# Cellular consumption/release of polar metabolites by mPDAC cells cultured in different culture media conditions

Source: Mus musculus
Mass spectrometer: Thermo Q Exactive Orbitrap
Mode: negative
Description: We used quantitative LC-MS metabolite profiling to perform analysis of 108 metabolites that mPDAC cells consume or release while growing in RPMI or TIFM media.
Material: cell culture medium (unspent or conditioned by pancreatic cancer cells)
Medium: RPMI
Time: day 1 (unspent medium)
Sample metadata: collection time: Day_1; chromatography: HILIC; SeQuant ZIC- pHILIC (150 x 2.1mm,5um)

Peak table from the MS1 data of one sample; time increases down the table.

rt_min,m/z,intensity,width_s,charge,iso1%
10.36,78.036,3.2e4,11,-,-
10.36,463.790,3.1e4,15,-,-
10.36,256.238,3.0e4,38,-,-
10.36,469.734,2.9e4,32,-,-
10.36,108.137,2.7e4,26,-,-
10.36,81.197,2.1e4,15,-,-
10.38,152.061,2.1e5,13,-,-
10.38,106.070,1.9e5,8,-,-
10.38,470.177,1.0e5,8,-,-
10.38,188.964,9.9e4,9,-,-
10.38,102.057,8.9e4,43,-,-
10.38,226.095,8.9e4,14,-,-
10.38,263.057,8.0e4,9,-,-
10.38,638.166,7.8e4,25,-,-
10.38,267.013,7.0e4,12,-,-
10.38,94.990,5.0e4,24,-,-
10.38,279.083,3.3e4,7,-,-
10.38,216.295,3.1e4,28,-,-
10.38,411.495,3.0e4,15,-,-
10.38,135.946,2.9e4,27,-,-
10.38,221.007,2.8e4,39,-,-
10.38,152.011,2.7e4,14,-,-
10.38,162.539,2.6e4,32,-,-
10.38,340.992,2.3e4,11,-,-
10.38,133.993,2.2e4,23,-,-
10.40,298.118,1.3e5,8,-,-
10.40,168.029,8.6e4,13,-,-
10.40,147.044,7.4e4,7,-,-
10.40,137.992,4.5e4,14,-,-
10.40,140.073,4.3e4,14,-,-
10.40,523.371,3.4e4,37,-,-
10.40,188.465,3.1e4,5,-,-
10.40,184.704,3.0e4,11,-,-
10.40,107.594,2.9e4,25,-,-
10.40,119.313,2.8e4,30,-,-
10.40,166.995,2.8e4,50,-,-
10.40,256.743,2.8e4,37,-,-
10.40,436.948,2.6e4,36,-,-
10.40,201.635,2.6e4,14,-,-
10.40,127.898,2.6e4,37,-,-
10.40,156.344,2.3e4,6,-,-
10.40,301.902,2.2e4,14,-,-
10.40,115.948,2.0e4,11,-,-
10.40,98.799,1.9e4,12,-,-
10.42,149.057,1.2e5,11,-,-
10.42,638.153,6.9e4,13,-,-
10.42,332.181,6.5e4,9,-,-
10.42,255.068,6.0e4,13,-,-
10.42,369.081,5.0e4,11,-,-
10.42,553.853,4.8e4,9,-,-
10.42,290.090,4.2e4,7,-,-
10.42,159.484,4.2e4,9,-,-
10.42,350.365,4.0e4,11,-,-
10.42,174.042,3.7e4,13,-,-
10.42,159.603,3.4e4,28,-,-
10.42,504.182,3.2e4,7,-,-
10.42,141.020,3.0e4,18,-,-
10.42,865.190,3.0e4,9,-,-
10.42,264.921,2.8e4,27,-,-
10.42,384.521,2.7e4,31,-,-
10.42,245.159,2.7e4,30,-,-
10.42,227.528,2.6e4,9,-,-
10.42,109.794,2.4e4,28,-,-
10.42,158.588,2.4e4,15,-,-
10.42,117.436,2.3e4,34,-,-
10.42,271.320,2.3e4,44,-,-
10.42,72.690,1.8e4,6,-,-
10.44,320.100,1.8e5,9,-,-
10.44,193.046,1.6e5,12,-,-
10.44,159.542,7.8e4,14,-,-
10.44,146.055,6.8e4,8,-,-
10.44,196.054,5.2e4,9,-,-
10.44,494.152,5.2e4,6,-,-
10.44,159.601,4.1e4,30,-,-
10.44,91.031,4.0e4,38,-,-
10.44,283.108,3.1e4,25,-,-
10.44,395.753,3.1e4,24,-,-
10.44,287.175,2.7e4,34,-,-
10.44,113.226,2.5e4,11,-,-
10.44,351.027,2.2e4,8,-,-
10.44,119.946,2.2e4,26,-,-
10.44,89.043,2.0e4,5,-,-
10.44,126.057,2.0e4,38,-,-
10.46,165.051,1.7e5,14,-,-
10.46,269.129,1.6e5,11,-,-
10.46,347.099,1.5e5,12,-,-
10.46,342.082,7.7e4,11,-,-
10.46,397.991,6.6e4,13,-,-
10.46,151.038,5.1e4,13,-,-
10.46,213.039,4.6e4,15,-,-
10.46,753.670,3.9e4,32,-,-
10.46,206.177,3.2e4,17,-,-
10.46,340.908,3.1e4,7,-,-
10.46,206.007,2.7e4,7,-,-
10.46,97.521,2.6e4,26,-,-
10.46,340.727,2.4e4,11,-,-
10.46,411.499,2.3e4,11,-,-
10.46,98.765,1.9e4,14,-,-
10.48,193.066,1.5e5,14,-,-
10.48,256.022,1.0e5,13,-,-
10.48,334.000,7.4e4,7,-,-
10.48,250.989,5.5e4,11,-,-
10.48,115.004,4.8e4,7,-,-
10.48,662.408,3.9e4,23,-,-
10.48,523.380,3.7e4,49,-,-
10.48,255.026,3.6e4,9,-,-
10.48,404.008,3.5e4,11,-,-
10.48,333.016,3.0e4,6,-,-
10.48,360.118,2.8e4,13,-,-
10.50,186.042,5.4e4,13,-,-
10.50,112.041,4.5e4,24,-,-
10.50,236.079,3.8e4,14,-,-
10.50,134.037,3.6e4,11,-,-
10.50,85.182,2.8e4,12,-,-
10.50,115.943,2.6e4,7,-,-
10.50,224.275,2.4e4,8,-,-
10.50,85.177,2.2e4,8,-,-
10.50,88.799,2.1e4,19,-,-
10.52,310.098,1.7e5,8,-,-
10.52,191.021,7.1e4,33,-,-
10.52,144.068,6.2e4,37,-,-
10.52,288.116,6.2e4,6,-,-
10.52,306.084,5.7e4,5,-,-
10.52,171.068,2.8e4,9,-,-
10.52,85.250,2.6e4,21,-,-
10.52,260.727,2.2e4,8,-,-
10.52,93.007,1.9e4,22,-,-
10.52,74.182,1.9e4,9,-,-
10.54,159.543,6.6e4,17,-,-
10.54,154.052,6.0e4,11,-,-
10.54,332.080,4.8e4,9,-,-
10.54,326.015,2.5e4,8,-,-
10.54,94.773,2.3e4,31,-,-
10.54,74.843,1.8e4,47,-,-
10.56,132.025,1.0e5,9,-,-
10.56,105.002,7.7e4,9,-,-
10.56,85.030,5.8e4,27,-,-
10.56,469.131,3.7e4,6,-,-
10.56,225.038,3.5e4,7,-,-
10.56,81.046,3.0e4,20,-,-
10.56,130.846,2.2e4,19,-,-
10.56,103.016,2.0e4,25,-,-
10.58,166.083,2.1e5,12,-,-
10.58,136.059,1.2e5,15,-,-
10.58,132.026,1.2e5,12,-,-
10.58,132.046,4.5e4,18,-,-
10.58,167.059,4.5e4,18,-,-
10.58,586.766,3.1e4,33,-,-
10.58,132.013,2.7e4,8,-,-
10.58,312.096,2.6e4,13,-,-
10.58,123.989,2.2e4,9,-,-
10.58,78.967,1.9e4,15,-,-
10.60,133.028,6.3e4,14,-,-
10.60,197.041,4.2e4,30,-,-
10.60,129.057,4.1e4,53,-,-
10.60,865.165,3.6e4,8,-,-
10.60,141.020,3.1e4,24,-,-
10.60,159.486,2.8e4,26,-,-
10.60,205.874,2.6e4,23,-,-
10.60,340.997,2.3e4,9,-,-
10.60,176.458,2.3e4,15,-,-
10.60,74.221,2.2e4,19,-,-
10.60,98.940,2.0e4,13,-,-
10.60,506.350,2.0e4,30,-,-
10.60,90.031,1.9e4,11,-,-
10.60,98.787,1.9e4,18,-,-
10.60,72.690,1.7e4,11,-,-
10.62,137.042,2.0e5,14,-,-
10.62,115.004,1.8e5,7,-,-
10.62,118.034,1.8e5,14,-,-
10.62,269.083,1.2e5,11,-,-
10.62,179.031,1.2e5,11,-,-
10.62,454.113,9.1e4,8,-,-
10.62,436.059,8.1e4,13,-,-
10.62,450.100,7.0e4,10,-,-
10.62,209.061,5.8e4,8,-,-
10.62,222.064,4.5e4,12,-,-
10.62,668.052,4.4e4,7,-,-
10.62,315.090,4.3e4,12,-,-
10.62,220.028,4.1e4,17,-,-
10.62,235.971,3.7e4,12,-,-
10.62,166.027,3.3e4,20,-,-
10.62,472.081,3.2e4,6,-,-
10.62,127.062,2.6e4,14,-,-
10.62,146.692,2.1e4,6,-,-
10.62,115.923,1.9e4,8,-,-
10.64,121.028,6.1e4,11,-,-
10.64,287.052,5.1e4,10,-,-
10.64,294.075,3.5e4,10,-,-
10.64,116.026,3.3e4,5,-,-
10.64,125.903,2.8e4,18,-,-
10.64,662.385,2.7e4,12,-,-
10.64,360.115,2.5e4,14,-,-
10.64,613.148,2.4e4,7,-,-
10.64,301.905,2.4e4,33,-,-
10.64,337.002,2.4e4,15,-,-
10.64,97.521,2.3e4,13,-,-
10.64,109.795,2.3e4,20,-,-
10.64,233.976,2.2e4,31,-,-
10.64,88.989,2.0e4,17,-,-
